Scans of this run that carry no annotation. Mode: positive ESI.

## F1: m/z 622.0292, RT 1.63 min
331.946  13
352.356  17
353.959  13
393.963  12
393.981  14
429.346  18
458.811  13
506.813  13
545.685  13
622.028  100

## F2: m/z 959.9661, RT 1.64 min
129.050  18
455.977  15
506.873  18
642.318  21
711.825  17
771.865  15
805.632  15
837.681  19
957.984  30
959.962  100

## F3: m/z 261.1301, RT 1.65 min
107.086  7
175.146  6
206.127  9
217.791  3
221.067  5
235.047  8
259.078  7
261.131  100

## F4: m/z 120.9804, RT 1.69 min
79.018  23
84.960  99
93.039  5
102.970  52
120.984  100

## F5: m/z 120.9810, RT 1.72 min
84.960  100
91.031  3
97.033  14
102.970  40

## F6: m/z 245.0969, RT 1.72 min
182.990  11
245.098  100

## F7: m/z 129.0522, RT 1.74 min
110.953  14
120.097  8
129.051  100

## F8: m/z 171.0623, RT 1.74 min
150.012  11
171.066  100

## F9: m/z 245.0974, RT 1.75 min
171.928  6
173.010  11
200.916  7
202.972  9
241.926  16
243.123  13
245.097  100

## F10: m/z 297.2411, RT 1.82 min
201.159  26
216.891  28
232.098  28
234.895  43
242.920  34
256.977  27
265.253  37
270.925  32
279.924  37
297.245  100

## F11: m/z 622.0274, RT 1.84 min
245.935  11
265.941  13
331.943  16
359.901  13
363.838  18
469.845  13
477.996  11
539.993  14
540.989  11
622.034  100

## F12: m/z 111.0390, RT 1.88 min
77.996  44
88.026  53
88.969  8
97.029  100
100.029  62

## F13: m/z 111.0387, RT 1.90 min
74.977  27
90.527  100
98.514  35
99.526  5
104.521  13
108.537  23

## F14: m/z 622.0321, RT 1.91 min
267.946  100
268.923  56
269.935  88
288.928  97
388.893  58
407.775  85
448.895  61
478.006  60
540.726  55
561.158  66

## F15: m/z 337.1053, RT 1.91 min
239.234  25
261.892  21
290.901  47
291.111  22
291.872  25
308.163  18
308.915  34
310.906  18
320.905  19
337.104  100

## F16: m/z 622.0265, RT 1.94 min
212.917  21
290.929  12
364.913  15
393.977  16
428.852  19
453.882  15
521.734  13
526.743  13
527.259  21
622.033  100

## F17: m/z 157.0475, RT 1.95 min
88.956  14
95.973  14
110.096  9
120.982  14
138.989  16
157.045  100

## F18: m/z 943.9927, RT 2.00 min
269.177  5
310.813  4
486.717  4
493.950  5
535.270  3
551.442  4
559.711  6
800.702  4
823.716  3
943.990  100

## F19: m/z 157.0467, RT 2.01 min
97.958  16
102.926  12
138.989  15
157.046  100

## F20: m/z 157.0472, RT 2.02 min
106.965  32
111.971  4
116.972  23
133.978  51
142.981  23
157.049  100

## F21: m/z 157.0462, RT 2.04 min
97.101  13
97.997  12
119.959  7
120.979  10
142.985  14
143.983  9
157.050  100

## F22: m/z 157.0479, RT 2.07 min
102.968  30
125.006  14
132.043  13
138.987  2
142.983  17
157.047  100

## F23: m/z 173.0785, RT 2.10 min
133.976  14
150.013  4
156.966  8
173.078  100

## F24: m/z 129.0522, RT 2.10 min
94.936  7
111.083  12
118.013  26
129.053  100

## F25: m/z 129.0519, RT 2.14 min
110.059  10
116.547  15
126.892  5
129.052  100

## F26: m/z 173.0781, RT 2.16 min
95.081  11
128.019  11
149.016  12
154.986  11
173.078  100

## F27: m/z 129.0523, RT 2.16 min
118.010  18
125.553  22
129.054  100

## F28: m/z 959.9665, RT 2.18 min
281.163  10
389.944  22
498.884  12
611.257  12
626.710  8
701.645  13
745.261  11
751.324  14
910.630  15
959.962  100

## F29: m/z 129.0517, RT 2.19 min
92.942  4
129.053  100

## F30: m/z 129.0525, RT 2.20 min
96.037  9
105.020  8
114.024  2
127.009  8
129.053  100

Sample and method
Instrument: maXis
Run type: blank
Method: C18 reverse phase, ESI positive, maXis
Data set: Shiseido skin samples
